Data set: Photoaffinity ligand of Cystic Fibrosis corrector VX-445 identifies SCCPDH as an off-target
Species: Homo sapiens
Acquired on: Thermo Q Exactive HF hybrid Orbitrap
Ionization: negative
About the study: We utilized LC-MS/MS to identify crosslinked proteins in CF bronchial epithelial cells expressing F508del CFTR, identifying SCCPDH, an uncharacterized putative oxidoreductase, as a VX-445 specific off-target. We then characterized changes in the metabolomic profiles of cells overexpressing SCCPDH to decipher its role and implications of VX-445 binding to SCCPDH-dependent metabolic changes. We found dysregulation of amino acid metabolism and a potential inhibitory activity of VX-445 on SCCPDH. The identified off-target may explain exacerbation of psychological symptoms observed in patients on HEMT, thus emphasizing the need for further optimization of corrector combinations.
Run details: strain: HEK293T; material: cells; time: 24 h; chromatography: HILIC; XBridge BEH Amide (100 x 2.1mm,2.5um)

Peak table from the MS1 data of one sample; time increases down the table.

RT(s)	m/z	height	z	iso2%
299	114.019	1.3e5	-	-
299	132.029	2.9e4	-	-
299	381.020	2.8e4	-	-
300	112.040	8.1e4	-	-
300	268.964	7.6e4	-	-
300	115.003	6.0e4	-	-
300	285.001	4.1e4	-	-
300	242.028	7.2e4	-	-
300	568.102	8.2e4	1	-
300	393.053	6.9e4	-	-
300	273.966	4.7e4	-	-
300	220.988	4.3e4	-	-
300	188.981	3.9e4	-	-
301	139.051	2.6e4	-	-
301	590.084	2.4e4	-	-
301	132.867	1.1e5	-	-
301	156.030	7.2e4	-	-
301	349.089	4.5e4	-	-
301	252.994	3.7e4	-	-
302	415.035	3.2e4	-	-
303	331.998	2.3e4	-	-
303	259.018	2.7e4	-	-
305	197.066	7.0e4	-	-
305	243.062	4.6e4	-	-
305	325.066	3.9e4	-	-
306	160.841	8.9e4	-	-
306	347.047	4.7e4	-	-
307	280.104	5.4e4	1	-
307	227.960	2.9e4	-	-
307	255.905	2.7e4	-	-
307	280.063	2.7e4	-	-
307	132.867	2.3e5	-	-
307	213.013	8.2e4	-	-
308	136.862	6.0e4	-	-
308	308.099	5.9e4	1	-
308	257.078	4.9e4	-	-
308	253.908	4.5e4	-	-
308	279.060	2.2e5	-	-
308	430.085	4.0e4	1	-
308	247.994	2.8e4	-	-
